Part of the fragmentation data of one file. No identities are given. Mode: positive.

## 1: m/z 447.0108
```text
165.0960 0.060
172.0663 0.060
174.9794 0.315
176.0082 0.067
182.8955 0.059
218.0025 0.067
227.7423 0.063
236.1239 0.063
247.7999 0.071
296.8358 0.066
310.9948 1.000
312.0235 0.143
312.9930 0.063
343.8289 0.069
373.1896 0.061
401.2247 0.061
406.4066 0.061
417.7688 0.063
435.2622 0.069
436.6659 0.064
444.8081 0.065
447.0102 0.485
```

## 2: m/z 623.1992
```text
150.9304 0.030
157.9700 0.035
196.1854 0.031
214.9716 0.061
238.2009 0.044
317.0409 0.031
325.8162 0.028
341.2403 0.033
344.8285 0.030
347.2876 0.029
350.9870 0.695
351.9899 0.032
363.9128 0.031
379.0300 0.030
437.1505 0.034
451.2834 0.034
487.0028 1.000
488.0062 0.053
502.2772 0.029
507.3276 0.030
562.1389 0.031
590.8576 0.035
```

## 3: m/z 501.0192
```text
102.9116 0.062
147.1823 0.070
160.9502 0.063
172.2000 0.059
186.0370 0.059
205.0343 0.065
214.9717 0.100
224.7989 0.060
242.9694 0.068
256.1414 0.071
266.0420 0.065
297.1561 0.060
322.6501 0.063
325.0327 0.061
334.9904 0.064
350.9871 0.065
365.0028 0.479
373.9454 0.075
431.5009 0.065
458.1157 0.068
475.9431 0.065
501.0184 1.000
```

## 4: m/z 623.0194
```text
108.9188 0.031
144.9977 0.031
190.2329 0.033
214.9716 0.058
238.2053 0.052
246.8496 0.030
254.7883 0.033
260.2542 0.030
280.7365 0.039
350.9871 0.317
356.6664 0.032
386.1220 0.033
402.1367 0.031
440.9163 0.037
487.0028 0.678
488.0061 0.063
517.1092 0.036
517.5560 0.033
523.7796 0.032
530.3762 0.039
572.2435 0.031
623.0187 1.000
```

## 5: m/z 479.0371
```text
110.8779 0.477
120.0779 0.524
126.0858 0.619
133.9845 0.482
135.0433 0.545
170.9032 0.654
206.0551 0.803
220.8357 0.588
266.2015 0.573
273.0952 0.568
342.1958 0.549
344.3859 0.544
351.9780 0.647
363.2031 0.521
372.1631 0.567
419.2546 0.961
436.4549 0.598
463.2598 0.530
479.0364 1.000
```

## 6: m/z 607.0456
```text
107.9061 0.035
144.8565 0.036
155.8463 0.032
190.8565 0.031
196.1498 0.032
197.9900 0.127
198.9978 0.814
202.1535 0.034
203.0767 0.034
262.8094 0.032
282.9247 0.035
334.0056 0.031
335.0132 1.000
349.9363 0.038
378.1102 0.035
406.7444 0.034
449.9365 0.036
471.0290 0.497
490.5331 0.044
500.9224 0.034
554.8444 0.034
607.0449 0.389
```

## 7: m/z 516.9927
```text
104.1076 0.790
105.1109 0.026
146.9821 0.196
153.0092 0.027
171.8712 0.027
228.0376 0.027
230.9453 0.033
239.7309 0.028
309.2990 0.026
311.2574 0.112
327.9050 0.027
335.9376 0.032
366.9606 0.057
372.3093 0.026
380.4139 0.028
380.9761 0.094
409.1393 0.027
449.8853 0.027
457.2314 1.000
458.2350 0.266
478.1778 0.025
516.9926 0.027
```

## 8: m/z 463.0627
```text
107.0815 0.085
110.1277 0.071
137.9587 0.064
148.1235 0.065
159.0054 0.340
168.9138 0.064
173.0209 0.412
177.0159 0.074
191.0314 0.073
251.0838 0.064
313.0312 0.147
319.0845 0.064
327.0468 0.430
327.6508 0.067
328.0499 0.069
372.0919 0.067
398.2614 0.064
407.0532 0.065
407.9346 0.070
420.0040 0.080
460.5643 0.067
463.0627 1.000
```

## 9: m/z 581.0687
```text
131.8724 0.056
138.8423 0.059
154.1931 0.063
210.2596 0.059
212.8128 0.058
223.9346 0.058
224.9762 0.058
228.9222 0.063
258.8477 0.059
290.7643 0.077
295.0208 0.070
301.7182 0.061
319.1401 0.057
341.1123 0.057
431.0363 0.103
445.0518 0.482
479.3369 0.068
516.7952 0.067
540.0342 0.062
553.7418 0.069
578.7595 0.072
581.0680 1.000
```

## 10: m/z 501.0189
```text
114.8454 0.051
116.9599 0.047
143.1448 0.047
155.8233 0.055
204.8459 0.046
213.1762 0.054
214.9714 0.194
234.9488 0.047
262.1271 0.056
306.2955 0.058
309.8874 0.053
314.2943 0.060
334.3373 0.047
339.7084 0.050
343.9594 0.052
350.9869 0.328
365.0025 0.825
408.1081 0.050
447.0821 0.050
450.0024 0.053
463.9568 0.051
501.0187 1.000
```

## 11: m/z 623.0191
```text
123.0382 0.032
182.0094 0.031
209.1086 0.031
214.9713 0.038
233.8038 0.031
240.1860 0.029
245.0773 0.035
257.1472 0.038
270.8467 0.029
292.0799 0.033
308.7550 0.032
332.8441 0.031
344.2723 0.034
350.9868 0.441
351.8080 0.034
407.1543 0.034
433.7056 0.037
487.0027 0.663
491.2769 0.035
491.3631 0.032
525.9002 0.036
623.0186 1.000
```

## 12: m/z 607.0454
```text
197.9901 0.029
198.9979 0.177
237.0154 0.027
258.9578 0.027
281.7666 0.027
295.2507 0.028
301.6956 0.029
328.1441 0.030
329.2676 0.034
335.0132 0.424
361.3387 0.028
385.4489 0.029
406.3393 0.028
428.7126 0.030
470.0213 0.035
471.0289 0.371
472.0329 0.035
479.6915 0.028
529.9473 0.027
542.0323 0.027
569.9327 0.027
607.0451 1.000
```

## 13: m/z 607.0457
```text
102.9161 0.050
161.8155 0.056
210.2682 0.050
229.1111 0.050
276.1675 0.054
279.0201 0.057
300.6979 0.055
300.8948 0.062
335.0132 0.376
335.2556 0.053
443.0017 0.060
462.1410 0.057
463.9485 0.058
470.6515 0.058
471.0288 0.567
472.7845 0.050
489.6706 0.056
570.4124 0.053
580.0659 0.056
583.7396 0.058
584.4473 0.051
607.0449 1.000
```

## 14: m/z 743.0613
```text
111.8597 0.070
184.0732 0.120
196.0536 0.069
198.9976 0.073
201.2054 0.070
290.8482 0.070
334.0586 0.069
335.0135 0.245
341.7471 0.077
383.1590 0.073
421.7376 0.073
471.0285 0.288
491.2832 0.077
565.8216 0.071
570.0395 0.074
570.0575 0.077
602.2984 0.072
607.0446 0.480
621.1856 0.079
645.6723 0.070
667.4830 0.071
743.0605 1.000
```

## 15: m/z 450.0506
```text
113.8490 0.029
124.8687 0.030
135.8415 0.031
141.0475 0.029
157.8817 0.033
159.0055 1.000
176.9776 0.037
177.0159 0.134
204.8620 0.033
242.0122 0.032
256.8250 0.033
262.0624 0.036
292.8520 0.038
295.0209 0.312
296.0243 0.052
308.1921 0.034
313.0313 0.866
313.3465 0.031
314.0347 0.225
375.0332 0.036
398.1113 0.042
450.0504 0.938
```

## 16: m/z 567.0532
```text
125.0788 0.054
134.0596 0.055
140.0639 0.058
159.0053 0.088
197.8178 0.056
234.9017 0.053
295.0207 0.345
316.7804 0.062
364.8396 0.054
406.8588 0.053
431.0361 1.000
439.2385 0.057
439.4856 0.059
470.5643 0.054
491.2931 0.057
508.8189 0.053
526.7747 0.057
533.6703 0.069
533.7358 0.062
535.2540 0.063
546.4719 0.055
567.0519 0.456
```

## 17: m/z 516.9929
```text
104.1077 0.529
107.9506 0.058
120.8808 0.062
131.1476 0.059
146.9821 0.502
178.1915 0.078
179.1685 0.082
181.8966 0.068
250.9454 0.062
303.7993 0.060
311.2577 0.146
375.4446 0.059
377.9974 0.075
379.1389 0.073
389.0417 0.064
428.0363 0.062
428.2464 0.074
457.2313 1.000
458.2347 0.212
466.5602 0.069
478.5339 0.060
503.3540 0.064
```

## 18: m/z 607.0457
```text
113.0437 0.053
175.9896 0.066
193.8954 0.055
198.9976 0.308
215.7817 0.056
227.7442 0.052
335.0131 0.796
375.2356 0.057
388.4468 0.053
415.1116 0.053
427.1902 0.056
428.4046 0.053
430.2131 0.061
432.7685 0.055
453.3886 0.056
456.0826 0.051
470.6751 0.056
471.0286 1.000
549.6750 0.055
570.1853 0.059
576.3625 0.057
607.0449 0.843
```

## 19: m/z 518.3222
```text
103.8735 0.050
104.1077 1.000
109.9500 0.042
114.0173 0.044
114.0756 0.042
118.9516 0.054
146.9821 0.180
166.1279 0.049
167.1741 0.043
184.0734 0.043
220.0605 0.052
237.2457 0.047
239.7822 0.048
252.7620 0.052
314.8369 0.055
359.6730 0.053
455.9829 0.046
458.2350 0.192
459.2470 0.756
491.2638 0.062
507.3887 0.048
518.3205 0.948
```

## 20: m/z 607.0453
```text
131.8554 0.033
142.8211 0.033
174.9223 0.032
198.9977 0.044
235.7616 0.031
335.0128 0.384
348.1762 0.032
355.6571 0.032
380.2605 0.038
424.3962 0.033
426.3318 0.035
439.3135 0.033
469.3502 0.033
471.0285 0.447
491.3384 0.032
492.7274 0.033
501.1870 0.032
506.6575 0.033
510.0213 0.035
570.2303 0.044
586.0036 0.033
607.0446 1.000
```

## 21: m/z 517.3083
```text
104.1076 0.709
105.1098 0.176
146.1279 0.158
171.2136 0.161
173.9127 0.151
175.0601 0.164
187.9856 0.140
292.3285 0.207
298.0028 0.166
305.7268 0.145
308.1345 0.146
333.9610 0.170
411.1793 0.158
413.7100 0.184
413.8467 0.169
422.6508 0.168
457.0891 0.164
457.2310 0.552
458.2348 0.344
459.2467 0.197
460.3169 0.144
517.3079 1.000
```

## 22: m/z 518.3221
```text
104.1077 0.814
105.1110 0.042
105.9562 0.029
112.0705 0.035
118.9932 0.031
120.8395 0.031
146.9821 0.176
185.8942 0.032
202.8976 0.029
209.7885 0.035
289.7628 0.030
292.8965 0.031
298.0670 0.029
319.0603 0.033
332.0490 0.034
373.8575 0.033
408.3170 0.036
425.2886 0.031
458.2345 0.049
459.2469 0.914
460.2502 0.043
518.3204 1.000
```

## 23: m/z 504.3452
```text
104.1076 0.053
111.0987 0.060
140.8185 0.055
192.8103 0.050
229.9891 0.062
244.2097 0.051
249.9380 0.050
276.9461 0.054
280.9066 0.056
292.1355 0.051
341.2871 0.060
356.1621 0.059
367.9646 0.080
368.9589 0.088
400.2364 0.059
433.4419 0.057
435.1526 0.054
445.2676 0.101
446.3241 0.054
454.9873 0.058
495.0591 0.072
504.3431 1.000
```

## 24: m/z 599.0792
```text
109.1097 0.046
159.0055 0.356
173.0210 0.311
191.0314 0.059
208.1890 0.060
256.7189 0.050
290.3344 0.047
295.0207 0.086
309.0358 0.057
313.0315 0.048
327.0468 0.268
337.6790 0.050
409.3561 0.046
445.0625 0.046
449.0469 0.234
463.0621 0.447
474.8692 0.051
488.0129 0.047
500.8022 0.046
547.0544 0.052
577.7151 0.047
599.0786 1.000
```

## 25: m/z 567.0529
```text
168.2079 0.050
176.9630 0.053
182.9119 0.053
201.2226 0.050
226.9622 0.050
245.3026 0.049
259.9687 0.056
295.0206 0.095
298.3214 0.051
304.7458 0.049
373.3272 0.050
400.4514 0.049
407.6509 0.060
410.9384 0.053
429.6848 0.051
431.0361 0.641
450.0126 0.052
479.9781 0.061
505.6164 0.056
513.2683 0.049
525.6743 0.064
567.0523 1.000
```

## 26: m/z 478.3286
```text
108.8938 0.037
165.0110 0.040
180.1848 0.034
200.0102 0.037
200.2314 0.035
206.0552 0.169
211.2121 0.034
221.8931 0.041
225.9230 0.039
231.1632 0.036
234.1951 0.038
259.8687 0.042
291.2935 0.040
303.1431 0.043
308.3334 0.038
310.0396 0.035
347.1723 0.040
353.7341 0.037
360.0084 0.037
390.1168 0.038
415.4807 0.038
478.3279 1.000
```

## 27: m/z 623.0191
```text
102.1344 0.040
104.9767 0.040
131.0921 0.039
150.9241 0.042
203.8811 0.041
238.2042 0.046
262.1340 0.044
268.0918 0.040
281.8174 0.042
299.8772 0.041
350.9869 0.265
482.0686 0.041
485.1245 0.043
487.0026 0.578
491.1931 0.044
491.2285 0.040
497.9218 0.043
512.4468 0.043
522.7139 0.042
532.2213 0.046
576.7409 0.049
623.0184 1.000
```

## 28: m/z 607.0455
```text
101.0131 0.070
110.8692 0.071
194.1716 0.073
198.9976 0.610
215.2306 0.077
217.1380 0.077
302.3784 0.073
335.0129 1.000
336.0161 0.104
345.2271 0.075
419.9718 0.073
471.0290 0.562
472.8031 0.072
474.3839 0.084
491.2742 0.083
529.3367 0.076
542.3378 0.072
543.9514 0.076
565.9240 0.075
568.6943 0.077
584.5884 0.078
607.0439 0.260
```

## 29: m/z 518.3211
```text
104.1076 0.251
138.0483 0.011
147.8691 0.010
156.1954 0.009
171.9254 0.009
232.9120 0.009
262.2527 0.009
287.9085 0.009
321.0587 0.010
324.1282 0.011
348.8231 0.009
361.4429 0.010
411.8960 0.009
433.4946 0.010
441.8874 0.012
453.9117 0.010
458.2349 0.017
459.2469 0.148
460.2504 0.021
466.8184 0.010
511.1462 0.011
518.3203 1.000
```

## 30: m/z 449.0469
```text
139.1026 0.050
141.9850 0.056
150.0824 0.050
159.0055 0.236
206.9301 0.054
210.1195 0.051
211.0597 0.051
215.2253 0.053
236.0307 0.059
239.0806 0.050
264.0155 0.052
295.0206 0.071
301.2939 0.051
313.0312 0.262
320.1558 0.050
329.9264 0.054
340.9616 0.055
377.9820 0.056
386.7968 0.053
391.0909 0.050
432.3954 0.050
449.0467 1.000
```

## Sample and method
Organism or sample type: Bathymodiolus puteoserpentis
Study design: On-tissue MALDI imaging MS/MS of cryosections from the deep-sea mussel Bathymodiolus puteoserpentis and its intracellular symbiotic bacteria. The assay supports annotation of host and symbiont metabolites within the metaFISH spatial metabolomics pipeline. No treatment groups are compared.
Preparation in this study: Cryosections of mussel gill tissue, DHB matrix, AP-MALDI imaging in positive mode with MS/MS at different collision energies on a high-resolution Orbitrap instrument.
Method: AP-MALDI imaging, DHB matrix, positive mode
Data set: MetaboLights MTBLS805 - GNPS Spatial metabolomics of in situ, host-microbe interactions (On-tissue MALDI imaging MS/MS assay)
Tags: GNPS Metabolomics MetaboLights
